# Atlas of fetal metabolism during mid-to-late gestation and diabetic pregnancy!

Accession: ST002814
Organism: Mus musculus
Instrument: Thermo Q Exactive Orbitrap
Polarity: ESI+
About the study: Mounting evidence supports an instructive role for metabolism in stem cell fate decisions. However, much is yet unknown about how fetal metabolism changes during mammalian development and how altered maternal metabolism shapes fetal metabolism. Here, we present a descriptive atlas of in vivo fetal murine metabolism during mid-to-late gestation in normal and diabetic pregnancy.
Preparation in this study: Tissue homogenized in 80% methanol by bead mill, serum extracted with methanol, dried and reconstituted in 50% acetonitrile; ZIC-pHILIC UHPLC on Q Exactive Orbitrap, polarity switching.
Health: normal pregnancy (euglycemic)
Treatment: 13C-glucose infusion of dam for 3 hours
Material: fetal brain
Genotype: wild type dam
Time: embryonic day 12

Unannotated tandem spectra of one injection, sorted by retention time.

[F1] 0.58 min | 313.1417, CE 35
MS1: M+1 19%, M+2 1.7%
91.0545 : 100
148.1120 : 2
149.0229 : 46
164.1069 : 3
176.1065 : 2
193.1331 : 9
221.1284 : 4
239.1369 : 2

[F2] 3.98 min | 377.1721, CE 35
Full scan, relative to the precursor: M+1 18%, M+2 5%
90.0916 : 2
212.0944 : 100

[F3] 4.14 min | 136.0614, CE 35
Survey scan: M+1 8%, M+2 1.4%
119.0350 : 1
136.0614 : 100

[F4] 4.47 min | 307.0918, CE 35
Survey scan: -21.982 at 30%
75.0100 : 80
76.0220 : 100
162.0221 : 99
210.7567 : 94

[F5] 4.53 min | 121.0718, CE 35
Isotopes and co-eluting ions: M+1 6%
61.0402 : 100

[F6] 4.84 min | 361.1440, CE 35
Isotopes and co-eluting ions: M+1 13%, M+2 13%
212.0943 : 100

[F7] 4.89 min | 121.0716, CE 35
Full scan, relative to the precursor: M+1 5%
61.0402 : 100

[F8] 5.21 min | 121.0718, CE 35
50.9732 : 9
80.0498 : 14
100.0246 : 94
118.0347 : 100

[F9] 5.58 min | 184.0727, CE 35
86.0967 : 23
98.0300 : 20
110.0714 : 70
111.0554 : 20
124.9998 : 38
156.0768 : 60
184.0748 : 100

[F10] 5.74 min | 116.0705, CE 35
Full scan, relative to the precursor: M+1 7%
70.0656 : 100
116.0705 : 46

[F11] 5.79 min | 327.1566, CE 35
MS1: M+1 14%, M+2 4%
212.0943 : 100

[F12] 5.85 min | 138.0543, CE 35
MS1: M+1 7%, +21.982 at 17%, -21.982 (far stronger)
113.0832 : 3
138.0532 : 100

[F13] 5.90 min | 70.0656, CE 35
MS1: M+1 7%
68.0499 : 1
70.0656 : 100

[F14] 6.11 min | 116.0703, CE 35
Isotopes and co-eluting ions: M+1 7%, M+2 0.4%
70.0656 : 100
116.0705 : 45

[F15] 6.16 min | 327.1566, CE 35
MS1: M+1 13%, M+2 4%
212.0943 : 100

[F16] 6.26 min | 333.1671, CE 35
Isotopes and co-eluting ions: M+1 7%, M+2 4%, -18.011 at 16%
212.0944 : 100

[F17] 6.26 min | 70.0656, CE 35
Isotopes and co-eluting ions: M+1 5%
68.0499 : 2
70.0656 : 100

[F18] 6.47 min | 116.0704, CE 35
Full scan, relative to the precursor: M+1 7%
70.0656 : 100
116.0705 : 48

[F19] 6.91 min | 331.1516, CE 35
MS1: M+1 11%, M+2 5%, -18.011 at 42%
212.0943 : 100

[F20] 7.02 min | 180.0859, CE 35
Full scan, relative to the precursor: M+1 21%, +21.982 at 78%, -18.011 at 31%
64.9593 : 38
85.0290 : 100
85.9895 : 47
98.0747 : 49

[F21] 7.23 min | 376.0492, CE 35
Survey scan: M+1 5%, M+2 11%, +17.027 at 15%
126.0217 : 100

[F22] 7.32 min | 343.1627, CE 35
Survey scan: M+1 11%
90.0552 : 3
132.0764 : 30
212.0944 : 100

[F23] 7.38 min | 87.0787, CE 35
57.0199 : 39
70.0293 : 100

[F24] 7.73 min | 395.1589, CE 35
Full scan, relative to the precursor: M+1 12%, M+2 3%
86.0967 : 4
124.9994 : 2
184.0727 : 100

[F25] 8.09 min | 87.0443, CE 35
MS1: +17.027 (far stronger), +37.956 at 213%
54.0258 : 2
70.0373 : 22
78.0362 : 3
87.0443 : 100

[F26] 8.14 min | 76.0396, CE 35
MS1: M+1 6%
50.7038 : 5
58.0656 : 5
59.8430 : 5
68.1841 : 5
72.5402 : 6
73.6046 : 6
76.0397 : 100

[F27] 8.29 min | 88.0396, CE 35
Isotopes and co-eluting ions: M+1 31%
56.7101 : 11
59.1000 : 11
67.6195 : 12
71.0673 : 12
72.0813 : 100
78.8601 : 13

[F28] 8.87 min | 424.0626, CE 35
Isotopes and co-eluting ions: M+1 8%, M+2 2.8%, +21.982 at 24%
142.0260 : 100

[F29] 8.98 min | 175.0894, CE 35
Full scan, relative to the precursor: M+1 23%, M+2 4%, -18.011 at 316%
70.0656 : 55
113.9428 : 47
158.0810 : 100
159.0759 : 99

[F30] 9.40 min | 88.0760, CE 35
67.5943 : 13
72.0812 : 100
73.9218 : 13
80.5062 : 15
